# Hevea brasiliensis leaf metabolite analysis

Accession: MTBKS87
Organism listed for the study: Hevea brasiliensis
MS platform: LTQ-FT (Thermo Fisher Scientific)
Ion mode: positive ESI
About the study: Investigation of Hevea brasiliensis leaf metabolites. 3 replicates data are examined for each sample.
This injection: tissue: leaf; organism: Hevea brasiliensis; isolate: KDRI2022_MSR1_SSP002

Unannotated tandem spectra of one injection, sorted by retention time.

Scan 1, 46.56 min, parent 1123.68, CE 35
994.60 7
1037.64 4
1065.63 100
1066.69 4
1095.63 4
1105.65 25

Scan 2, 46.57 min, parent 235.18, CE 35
86.08 100

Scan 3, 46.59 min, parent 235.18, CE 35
86.10 100

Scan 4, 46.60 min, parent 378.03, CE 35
310.00 100

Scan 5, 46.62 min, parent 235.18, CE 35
86.09 100

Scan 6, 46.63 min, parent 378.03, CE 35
309.94 100

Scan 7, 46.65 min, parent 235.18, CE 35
86.11 100

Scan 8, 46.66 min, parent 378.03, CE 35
309.96 100

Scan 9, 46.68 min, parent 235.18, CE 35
86.11 100

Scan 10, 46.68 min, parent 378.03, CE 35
309.95 100

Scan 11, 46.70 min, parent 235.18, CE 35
86.11 100

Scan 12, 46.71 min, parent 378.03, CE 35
309.97 100

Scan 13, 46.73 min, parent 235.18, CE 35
86.11 100

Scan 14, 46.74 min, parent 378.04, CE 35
309.97 100

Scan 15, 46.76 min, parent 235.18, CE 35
86.09 100

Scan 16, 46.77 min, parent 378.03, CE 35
309.94 100

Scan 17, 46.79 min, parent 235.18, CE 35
86.11 100

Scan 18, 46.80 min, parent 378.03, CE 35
309.97 100

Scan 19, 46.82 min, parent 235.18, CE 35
86.11 100

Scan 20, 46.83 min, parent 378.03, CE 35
309.98 100

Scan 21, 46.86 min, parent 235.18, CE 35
86.12 100

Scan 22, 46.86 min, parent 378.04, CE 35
309.96 100

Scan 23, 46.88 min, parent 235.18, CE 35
86.09 100

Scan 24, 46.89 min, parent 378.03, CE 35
309.98 100

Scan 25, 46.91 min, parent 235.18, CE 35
86.10 100

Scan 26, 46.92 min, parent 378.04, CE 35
309.96 100

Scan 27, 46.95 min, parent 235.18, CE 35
86.08 100

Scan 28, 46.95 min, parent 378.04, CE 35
310.01 100

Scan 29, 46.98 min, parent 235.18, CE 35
86.10 100

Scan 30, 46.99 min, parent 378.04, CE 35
309.95 100

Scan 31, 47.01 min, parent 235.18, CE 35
86.09 100

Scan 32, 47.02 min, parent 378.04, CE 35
309.93 100

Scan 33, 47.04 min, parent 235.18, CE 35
86.11 100

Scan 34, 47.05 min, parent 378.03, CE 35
309.99 100

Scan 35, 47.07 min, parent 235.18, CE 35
86.13 100

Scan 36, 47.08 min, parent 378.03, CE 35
309.98 100

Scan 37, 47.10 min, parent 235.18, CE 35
86.19 100

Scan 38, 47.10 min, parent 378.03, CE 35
309.96 100

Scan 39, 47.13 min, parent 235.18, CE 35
86.10 100

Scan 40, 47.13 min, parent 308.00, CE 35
175.01 8
180.06 4
202.00 28
208.11 7
209.11 9
244.06 88
245.12 13
265.94 54
280.00 100

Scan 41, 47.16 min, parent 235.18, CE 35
86.11 100

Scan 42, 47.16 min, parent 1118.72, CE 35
573.44 84
960.03 44
982.38 78
992.37 53
1023.98 55
1033.37 79
1050.20 100
1079.77 46
1082.23 59
1087.41 55

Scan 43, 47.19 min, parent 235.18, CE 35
86.10 100

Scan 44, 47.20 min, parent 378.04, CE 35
310.00 100

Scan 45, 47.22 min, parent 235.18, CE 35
86.10 100

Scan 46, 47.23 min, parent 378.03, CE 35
309.98 100

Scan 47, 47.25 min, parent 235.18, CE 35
86.12 100

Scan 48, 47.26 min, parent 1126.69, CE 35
996.62 8
997.56 5
1039.61 4
1066.92 14
1067.68 100
1068.61 75
1097.69 3
1098.72 3
1107.62 26
1108.65 22

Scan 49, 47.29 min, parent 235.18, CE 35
86.11 100

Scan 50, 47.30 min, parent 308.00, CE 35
175.02 9
180.11 4
201.99 29
208.08 7
209.08 9
244.07 90
245.15 12
265.97 58
280.00 100

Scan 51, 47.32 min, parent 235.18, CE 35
86.10 100

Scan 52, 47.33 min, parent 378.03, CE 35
309.96 100

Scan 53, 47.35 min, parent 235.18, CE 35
86.11 100

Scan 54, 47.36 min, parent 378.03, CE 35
309.99 100

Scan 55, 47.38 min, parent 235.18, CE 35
86.10 100

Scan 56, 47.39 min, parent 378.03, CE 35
309.98 100

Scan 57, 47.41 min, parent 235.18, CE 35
86.10 100

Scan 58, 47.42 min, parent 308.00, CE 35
175.06 7
180.11 4
201.98 26
208.06 7
209.15 9
244.04 88
245.11 12
266.00 54
280.02 100

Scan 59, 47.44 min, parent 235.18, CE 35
86.12 100

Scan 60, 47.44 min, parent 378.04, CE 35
309.96 100
